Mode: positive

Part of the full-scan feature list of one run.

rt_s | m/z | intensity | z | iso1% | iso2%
5 | 117.936 | 3.4e1 | - | - | -
6 | 186.956 | 3.7e1 | - | - | -
8 | 145.931 | 4.1e1 | - | - | -
14 | 143.959 | 3.9e1 | - | - | -
18 | 186.957 | 3.3e1 | - | - | -
22 | 145.928 | 3.6e1 | - | - | -
24 | 102.012 | 3.2e1 | - | - | -
24 | 117.934 | 3.6e1 | - | - | -
28 | 186.955 | 3.4e1 | - | - | -
29 | 135.945 | 3.5e1 | - | - | -
30 | 145.928 | 3.8e1 | - | - | -
32 | 128.951 | 5.5e1 | - | - | -
36 | 143.959 | 4.7e1 | - | - | -
36 | 145.932 | 3.3e1 | - | - | -
37 | 118.942 | 3.5e1 | - | - | -
37 | 186.958 | 3.4e1 | - | - | -
40 | 112.112 | 7.3e1 | - | - | -
42 | 129.138 | 9.3e1 | - | - | -
43 | 413.878 | 1.2e2 | - | - | -
43 | 296.938 | 6.5e1 | - | - | -
43 | 702.794 | 4.5e1 | - | - | -
43 | 710.787 | 3.6e1 | - | - | -
43 | 271.947 | 3.4e1 | - | - | -
43 | 385.919 | 1.3e2 | - | - | -
43 | 458.851 | 1.2e2 | - | - | -
43 | 399.906 | 1.2e2 | - | - | -
43 | 411.919 | 1.2e2 | - | - | -
43 | 528.872 | 1.2e2 | - | - | -
43 | 526.895 | 1.1e2 | - | - | -
43 | 263.932 | 1.1e2 | - | - | -
43 | 314.918 | 1.0e2 | - | - | -
43 | 270.944 | 1.0e2 | - | - | -
43 | 313.917 | 9.4e1 | - | - | -
43 | 644.862 | 8.6e1 | - | - | -
43 | 386.919 | 8.5e1 | - | - | -
43 | 265.931 | 8.2e1 | - | - | -
43 | 100.024 | 8.2e1 | - | - | -
43 | 770.834 | 7.6e1 | - | - | -
43 | 682.818 | 7.5e1 | - | - | -
43 | 901.783 | 7.5e1 | 1 | 70 | 36
43 | 786.812 | 7.5e1 | 1 | 61 | -
43 | 626.858 | 7.3e1 | - | - | -
43 | 123.042 | 7.2e1 | - | - | -
43 | 899.791 | 7.1e1 | - | - | -
43 | 680.819 | 6.9e1 | - | - | -
43 | 898.793 | 6.8e1 | - | - | -
43 | 679.818 | 6.4e1 | - | - | -
43 | 627.854 | 6.3e1 | - | - | -
43 | 771.829 | 6.1e1 | - | - | -
43 | 560.846 | 6.1e1 | - | - | -
43 | 132.999 | 5.7e1 | - | - | -
43 | 149.955 | 5.6e1 | - | - | -
43 | 130.016 | 4.8e1 | - | - | -
43 | 613.868 | 4.6e1 | - | - | -
43 | 446.865 | 4.5e1 | - | - | -
43 | 689.816 | 4.4e1 | - | - | -
43 | 116.987 | 4.4e1 | - | - | -
43 | 801.786 | 4.4e1 | - | - | -
43 | 496.907 | 4.4e1 | - | - | -
43 | 152.037 | 4.3e1 | - | - | -
43 | 742.811 | 4.3e1 | - | - | -
43 | 675.821 | 4.3e1 | - | - | -
43 | 756.828 | 4.2e1 | - | - | -
43 | 545.864 | 4.1e1 | - | - | -
43 | 630.854 | 4.0e1 | - | - | -
43 | 151.951 | 3.9e1 | - | - | -
43 | 115.988 | 3.8e1 | - | - | -
43 | 694.804 | 3.7e1 | - | - | -
43 | 914.779 | 3.5e1 | - | - | -
44 | 524.899 | 1.4e2 | - | - | -
44 | 686.816 | 1.1e2 | - | - | -
44 | 314.915 | 1.1e2 | - | - | -
44 | 110.265 | 1.1e2 | - | - | -
44 | 110.312 | 9.2e1 | - | - | -
44 | 284.923 | 8.3e1 | - | - | -
44 | 525.899 | 8.3e1 | - | - | -
44 | 269.945 | 8.2e1 | - | - | -
44 | 238.884 | 7.5e1 | - | - | -
44 | 401.901 | 7.2e1 | - | - | -
44 | 527.901 | 6.8e1 | - | - | -
44 | 769.835 | 6.3e1 | - | - | -
44 | 222.905 | 6.1e1 | - | - | -
44 | 514.880 | 6.1e1 | - | - | -
44 | 768.834 | 5.9e1 | - | - | -
44 | 785.806 | 5.9e1 | - | - | -
44 | 224.907 | 5.8e1 | - | - | -
44 | 696.807 | 5.1e1 | - | - | -
44 | 530.855 | 5.0e1 | - | - | -
44 | 885.809 | 4.6e1 | 1 | 70 | -
44 | 513.885 | 4.6e1 | - | - | -
44 | 915.769 | 3.6e1 | - | - | -
44 | 758.827 | 3.6e1 | - | - | -
44 | 466.864 | 8.1e1 | - | - | -
44 | 129.023 | 5.6e1 | - | - | -
44 | 498.900 | 4.4e1 | - | - | -
45 | 430.877 | 8.8e1 | - | - | -
45 | 105.003 | 6.1e1 | - | - | -
47 | 1228.349 | 1.3e2 | - | - | -
47 | 1304.334 | 1.3e2 | - | - | -
47 | 1306.337 | 1.1e2 | - | - | -
